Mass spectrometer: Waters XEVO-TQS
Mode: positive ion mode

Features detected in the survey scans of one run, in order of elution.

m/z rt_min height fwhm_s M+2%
540.460 7.53 1.0e8 16 -
540.204 7.53 9.9e7 16 -
540.524 7.53 9.8e7 12 -
540.588 7.53 9.6e7 14 -
540.140 7.53 9.5e7 12 -
540.076 7.53 9.3e7 14 -
540.652 7.53 8.8e7 12 -
540.716 7.53 7.4e7 12 -
540.780 7.53 6.4e7 10 -
539.948 7.53 6.1e7 12 -
539.884 7.53 3.8e7 8 -
496.477 7.56 9.1e7 12 -
496.156 7.56 8.7e7 12 -
540.012 7.56 8.3e7 14 -
496.284 7.56 8.3e7 14 -
496.092 7.56 7.8e7 14 -
496.028 7.56 7.3e7 12 -
495.964 7.56 6.6e7 10 -
496.733 7.56 5.6e7 8 -
496.348 7.60 1.0e8 12 -
496.412 7.60 9.2e7 14 -
496.220 7.60 9.1e7 12 -
496.541 7.60 8.2e7 14 -
496.605 7.60 7.4e7 10 -
496.669 7.60 6.4e7 10 -
730.472 7.60 4.9e7 8 -
730.344 7.60 4.5e7 8 -
730.408 7.60 4.5e7 8 -
686.619 7.63 6.3e7 10 -
686.491 7.63 6.2e7 10 -
686.427 7.63 6.2e7 10 -
686.235 7.63 6.2e7 10 -
686.555 7.63 6.0e7 8 -
686.363 7.63 5.8e7 10 -
686.299 7.63 5.7e7 10 -
686.171 7.63 5.4e7 10 -
686.683 7.63 5.1e7 8 -
730.536 7.63 5.0e7 8 -
686.107 7.63 4.7e7 8 -
730.665 7.63 4.7e7 8 -
730.600 7.63 4.6e7 8 -
452.364 7.63 4.0e7 8 -
642.318 7.66 7.9e7 14 -
642.446 7.66 7.5e7 12 -
642.510 7.66 7.3e7 14 -
642.190 7.66 7.2e7 10 -
642.574 7.66 7.1e7 14 -
642.382 7.66 7.0e7 12 -
642.254 7.66 6.8e7 14 -
642.638 7.66 5.9e7 10 -
642.126 7.66 5.9e7 10 -
642.062 7.66 5.9e7 10 -
642.702 7.66 5.8e7 12 -
642.766 7.66 4.9e7 8 -
598.272 7.70 8.2e7 12 -
598.400 7.70 8.2e7 12 -
598.464 7.70 8.0e7 12 -
598.336 7.70 7.8e7 12 -
598.528 7.70 7.8e7 12 -
598.592 7.70 7.5e7 10 -
598.208 7.70 7.4e7 12 -
598.080 7.70 7.0e7 10 -
598.656 7.70 6.9e7 10 -
598.144 7.70 6.7e7 10 -
598.016 7.70 5.6e7 10 -
598.720 7.70 5.5e7 8 -
598.784 7.70 4.4e7 10 -
832.582 7.70 3.9e7 14 -
597.952 7.70 3.8e7 8 -
832.262 7.70 3.5e7 10 -
554.417 7.73 7.4e7 12 -
554.353 7.73 7.2e7 12 -
554.481 7.73 7.0e7 12 -
554.609 7.73 7.0e7 12 -
554.545 7.73 6.9e7 12 -
554.289 7.73 6.9e7 12 -
554.161 7.73 6.5e7 10 -
554.225 7.73 6.3e7 12 -
554.097 7.73 6.1e7 10 -
554.033 7.73 5.5e7 8 -
553.969 7.73 4.6e7 8 -
554.737 7.73 4.5e7 8 -
788.665 7.73 4.3e7 10 -
554.801 7.73 4.1e7 8 -
554.673 7.77 5.0e7 10 -
744.685 7.77 4.7e7 20 -
744.108 7.77 4.1e7 31 -
744.749 7.77 3.5e7 10 -
510.434 7.80 4.6e7 10 -
510.498 7.80 4.5e7 10 -
510.306 7.80 4.4e7 10 -
510.177 7.80 4.4e7 8 -
510.242 7.80 4.4e7 10 -
510.370 7.80 4.2e7 10 -
510.049 7.80 3.9e7 8 -
788.153 7.80 3.6e7 14 -
700.768 7.80 3.5e7 14 -
788.089 7.80 3.3e7 27 -
701.280 7.80 2.8e7 10 -
701.408 7.80 2.8e7 8 -
701.152 7.80 2.7e7 10 -
253.684 7.83 1.0e8 35 -
253.620 7.83 1.0e8 35 -
252.340 7.83 9.9e7 33 -
251.443 7.83 8.7e7 37 -
254.325 7.83 6.5e7 37 -
700.704 7.83 4.2e7 31 -
657.554 7.83 3.9e7 27 -
510.626 7.83 3.7e7 8 -
657.618 7.83 3.3e7 29 -
657.682 7.83 3.1e7 27 -
700.896 7.83 3.1e7 8 -
657.811 7.83 2.8e7 10 -
252.468 7.87 4.0e7 24 -
699.999 7.87 3.8e7 37 -
423.425 7.87 3.2e7 37 -
657.747 7.87 2.9e7 18 -
612.484 7.90 5.1e7 29 -
612.228 7.90 5.1e7 22 -
612.292 7.90 5.1e7 24 -
612.420 7.90 5.1e7 24 -
612.356 7.90 4.9e7 24 -
612.164 7.90 4.7e7 27 -
612.548 7.90 4.6e7 27 -
612.676 7.90 4.5e7 10 -
612.036 7.90 3.8e7 14 -
612.612 7.94 4.5e7 22 -
612.100 7.94 4.3e7 24 -
568.502 7.94 3.8e7 8 -
568.246 7.94 3.7e7 14 -
254.132 7.97 1.0e8 35 -
254.197 7.97 1.0e8 35 -
254.261 7.97 8.6e7 33 -
253.492 7.97 7.4e7 33 -
253.428 7.97 5.0e7 27 -
568.310 7.97 4.1e7 10 -
568.182 7.97 4.1e7 8 -
568.438 7.97 3.8e7 16 -
568.566 7.97 3.6e7 8 -
422.208 7.97 3.3e7 31 -
253.556 8.00 8.4e7 33 -
252.404 8.00 5.0e7 37 -
805.566 8.00 2.5e7 16 -
699.935 8.07 3.4e7 31 -
716.836 8.07 3.2e7 20 -
571.831 8.07 3.2e7 18 -
172.232 8.11 3.2e7 18 -
574.008 8.11 3.2e7 22 -
804.990 8.11 3.1e7 27 -
571.447 8.11 2.8e7 18 -
279.297 8.14 4.4e7 35 -
761.009 8.14 3.4e7 27 -
595.455 8.14 3.4e7 18 -
627.913 8.14 3.0e7 18 -
717.285 8.14 3.0e7 14 -
761.522 8.14 2.8e7 24 -
572.151 8.14 2.6e7 8 -
278.977 8.17 6.1e7 39 -
279.169 8.17 5.9e7 39 -
279.041 8.17 5.8e7 37 -
278.849 8.17 5.5e7 35 -
279.233 8.17 4.9e7 39 -
849.354 8.17 4.1e7 41 -
849.290 8.17 4.1e7 35 -
848.778 8.17 4.1e7 43 -
849.418 8.17 4.0e7 63 -
849.226 8.17 3.9e7 35 -
849.546 8.17 3.9e7 41 -
849.482 8.17 3.9e7 45 -
847.946 8.17 3.8e7 31 -
849.674 8.17 3.5e7 27 -
571.895 8.17 3.4e7 20 -
849.162 8.17 3.4e7 29 -
849.098 8.17 3.3e7 27 -
717.028 8.17 3.2e7 27 -
805.438 8.17 3.1e7 27 -
671.895 8.17 3.0e7 16 -
761.393 8.17 3.0e7 22 -
716.964 8.17 2.9e7 24 -
804.862 8.17 2.8e7 18 -
362.407 8.21 9.0e7 128 -
278.785 8.21 6.0e7 35 -
278.913 8.21 6.0e7 35 -
279.105 8.21 6.0e7 35 -
278.721 8.21 5.4e7 37 -
278.657 8.21 5.3e7 37 -
278.593 8.21 4.6e7 31 -
171.912 8.21 4.4e7 35 -
172.104 8.21 4.3e7 33 -
171.592 8.21 4.2e7 31 -
171.656 8.21 4.2e7 24 -
172.168 8.21 3.7e7 29 -
278.529 8.21 3.5e7 22 -
363.304 8.24 9.7e7 90 -
171.720 8.24 4.5e7 31 -
171.848 8.24 4.4e7 33 -
172.040 8.24 4.2e7 31 -
171.784 8.24 4.2e7 24 -
849.610 8.24 3.8e7 33 -
805.182 8.24 3.3e7 43 -
326.936 8.24 3.3e7 27 -
363.368 8.28 6.7e7 135 -
100.188 8.28 4.6e7 43 -
99.868 8.28 4.0e7 57 -
99.804 8.28 3.8e7 24 -
363.496 8.28 3.6e7 22 -
363.432 8.31 4.6e7 67 -
362.279 8.34 1.0e8 128 -
543.597 8.34 4.9e7 65 -
499.486 8.34 4.6e7 49 -
499.358 8.34 4.4e7 59 -
499.550 8.34 4.4e7 49 -
499.294 8.34 4.2e7 47 -
499.230 8.34 3.9e7 39 -
499.614 8.34 3.8e7 41 -
803.966 8.34 3.4e7 37 -
788.793 8.38 1.1e8 6 -
700.063 8.38 9.9e7 20 -
788.089 8.38 8.7e7 16 -
521.381 8.38 5.5e7 86 -
499.422 8.38 4.7e7 100 -
761.073 8.38 3.6e7 47 -
656.338 8.41 1.0e8 55 -
656.722 8.41 1.0e8 94 -
656.786 8.41 1.0e8 98 -
536.235 8.41 1.0e8 14 -
536.299 8.41 9.6e7 12 -
656.146 8.41 9.4e7 69 -
656.850 8.41 9.3e7 98 -
656.210 8.41 9.1e7 90 -
656.082 8.41 8.8e7 90 -
536.363 8.41 8.2e7 12 -
656.018 8.41 7.7e7 92 -
657.298 8.41 6.6e7 96 -
657.618 8.41 5.8e7 16 -
657.362 8.41 5.7e7 63 -
657.426 8.41 5.6e7 57 -
655.954 8.41 5.3e7 98 -
657.490 8.41 4.9e7 55 -
657.554 8.41 4.7e7 18 -
657.682 8.41 4.7e7 16 -
543.661 8.41 4.3e7 45 -
521.189 8.41 4.1e7 49 -
521.061 8.41 4.0e7 41 -
145.913 8.45 4.1e7 22 -
543.149 8.45 3.7e7 37 -
543.405 8.48 5.0e7 104 -
521.702 8.48 4.2e7 47 -
543.213 8.48 4.0e7 47 -
145.785 8.48 3.9e7 14 -
776.118 8.48 3.6e7 12 -
672.727 8.48 3.6e7 14 -
521.574 8.51 4.5e7 65 -
358.310 8.51 4.4e7 43 -
761.201 8.51 4.1e7 59 -
414.717 8.51 3.8e7 12 -
805.374 8.51 3.7e7 61 -
146.169 8.51 3.4e7 12 -
776.566 8.51 3.4e7 14 -
362.343 8.55 8.6e7 128 -
805.246 8.55 4.1e7 59 -
805.502 8.55 3.8e7 12 -
761.329 8.55 3.6e7 57 -
145.593 8.55 3.4e7 12 -
663.060 8.58 1.0e8 8 -
100.060 8.58 4.7e7 57 -
147.450 8.58 4.1e7 20 -
145.849 8.58 4.1e7 18 -
805.310 8.58 4.0e7 59 -
805.182 8.58 4.0e7 12 -
99.804 8.58 4.0e7 14 -
716.772 8.58 3.9e7 12 -
776.182 8.58 3.7e7 14 -
805.054 8.58 3.6e7 18 -
543.341 8.62 4.9e7 67 -
804.862 8.62 3.2e7 8 -
805.118 8.65 3.9e7 59 -
715.940 8.65 3.8e7 65 -
760.817 8.65 3.5e7 14 -
573.944 8.72 6.6e7 12 -
551.600 8.75 5.6e7 41 -
551.536 8.75 5.2e7 67 -
551.984 8.82 1.0e8 16 -
595.967 8.82 1.0e8 14 -
551.920 8.82 7.3e7 22 -
565.493 8.85 9.4e7 33 -
565.557 8.85 8.8e7 29 -
565.429 8.85 8.6e7 47 -
565.365 8.85 8.5e7 39 -
565.621 8.85 8.4e7 35 -
565.301 8.85 8.3e7 33 -
565.685 8.85 8.0e7 35 -
565.749 8.85 7.3e7 27 -
565.237 8.85 6.9e7 24 -
565.173 8.85 6.8e7 27 -
565.109 8.85 6.2e7 27 -
565.813 8.85 6.2e7 24 -
146.105 8.85 3.9e7 27 -
99.996 8.89 5.5e7 29 -
543.533 8.89 5.0e7 100 -
744.172 8.89 4.3e7 27 -
612.228 8.89 4.0e7 24 -
820.098 8.89 3.9e7 22 -
761.457 8.89 3.8e7 22 -
761.393 8.89 3.8e7 27 -
654.545 8.92 5.7e7 100 -
100.060 8.92 4.8e7 33 -
499.550 8.92 4.7e7 31 -
499.358 8.92 4.3e7 27 -
116.070 8.92 4.2e7 16 -
761.201 8.92 4.0e7 22 -
595.519 8.92 4.0e7 20 -
700.640 8.92 4.0e7 27 -
776.182 8.92 3.9e7 18 -
584.379 8.92 3.8e7 20 -
700.512 8.96 5.1e7 29 -
254.068 8.96 4.9e7 29 -
254.004 8.96 4.6e7 29 -
628.681 8.96 4.4e7 20 -
573.688 8.96 4.4e7 22 -
788.345 8.96 4.3e7 27 -
788.409 8.96 4.3e7 27 -
788.601 8.96 4.1e7 24 -
595.583 8.96 4.1e7 16 -
776.502 8.96 4.0e7 18 -
832.582 8.96 4.0e7 24 -
832.326 8.96 3.9e7 24 -
584.251 8.96 3.9e7 20 -
595.327 8.96 3.9e7 16 -
788.665 8.96 3.8e7 27 -
700.704 8.96 3.7e7 24 -
573.880 8.96 3.7e7 22 -
761.009 8.96 3.6e7 20 -
656.978 8.99 8.6e7 98 -
657.106 8.99 8.0e7 102 -
820.290 8.99 5.0e7 24 -
820.226 8.99 4.7e7 20 -
849.418 8.99 4.4e7 27 -
788.217 8.99 4.2e7 27 -
776.566 8.99 4.1e7 14 -
358.310 8.99 4.0e7 18 -
776.438 8.99 4.0e7 22 -
469.395 8.99 3.9e7 18 -
761.073 8.99 3.9e7 27 -
499.614 8.99 3.8e7 20 -
776.374 8.99 3.8e7 22 -
595.647 8.99 3.7e7 10 -
716.772 8.99 3.6e7 18 -
804.926 8.99 3.5e7 16 -
595.455 8.99 3.5e7 16 -
612.420 8.99 3.3e7 20 -
656.914 9.02 8.8e7 98 -
657.042 9.02 8.2e7 100 -
657.170 9.02 7.9e7 100 -
655.250 9.02 6.3e7 96 -
628.553 9.02 5.6e7 22 -
628.041 9.02 5.1e7 24 -
543.341 9.02 5.1e7 29 -
628.617 9.02 4.6e7 22 -
655.378 9.02 4.5e7 18 -
116.135 9.02 4.2e7 16 -
849.354 9.02 4.0e7 24 -
849.226 9.02 3.9e7 27 -
849.098 9.02 3.9e7 24 -
115.942 9.02 3.8e7 16 -
573.047 9.02 3.4e7 16 -
717.093 9.02 3.3e7 14 -
654.994 9.06 8.6e7 98 -
628.169 9.06 5.7e7 22 -
628.105 9.06 5.2e7 29 -
657.426 9.06 4.6e7 22 -
788.281 9.06 4.6e7 27 -
253.876 9.06 4.5e7 24 -
521.189 9.06 4.4e7 27 -
761.265 9.06 4.4e7 24 -
788.473 9.06 4.4e7 27 -
253.748 9.06 4.3e7 24 -
253.940 9.06 4.2e7 24 -
655.826 9.06 4.1e7 18 -
788.153 9.06 4.1e7 18 -
732.265 9.06 4.0e7 10 -
657.490 9.06 4.0e7 18 -
627.977 9.06 4.0e7 16 -
573.239 9.06 4.0e7 18 -
657.554 9.06 4.0e7 18 -
804.798 9.06 3.9e7 24 -
657.618 9.06 3.9e7 18 -
655.442 9.06 3.9e7 16 -
254.132 9.06 3.9e7 18 -
363.432 9.06 3.8e7 24 -
761.522 9.06 3.8e7 18 -
732.521 9.06 3.7e7 12 -
849.482 9.06 3.7e7 24 -
760.817 9.06 3.6e7 16 -
848.842 9.06 3.6e7 20 -
732.329 9.06 3.5e7 12 -
627.913 9.06 3.5e7 12 -
655.762 9.06 3.4e7 8 -
744.108 9.06 3.4e7 22 -
573.944 9.06 3.4e7 20 -
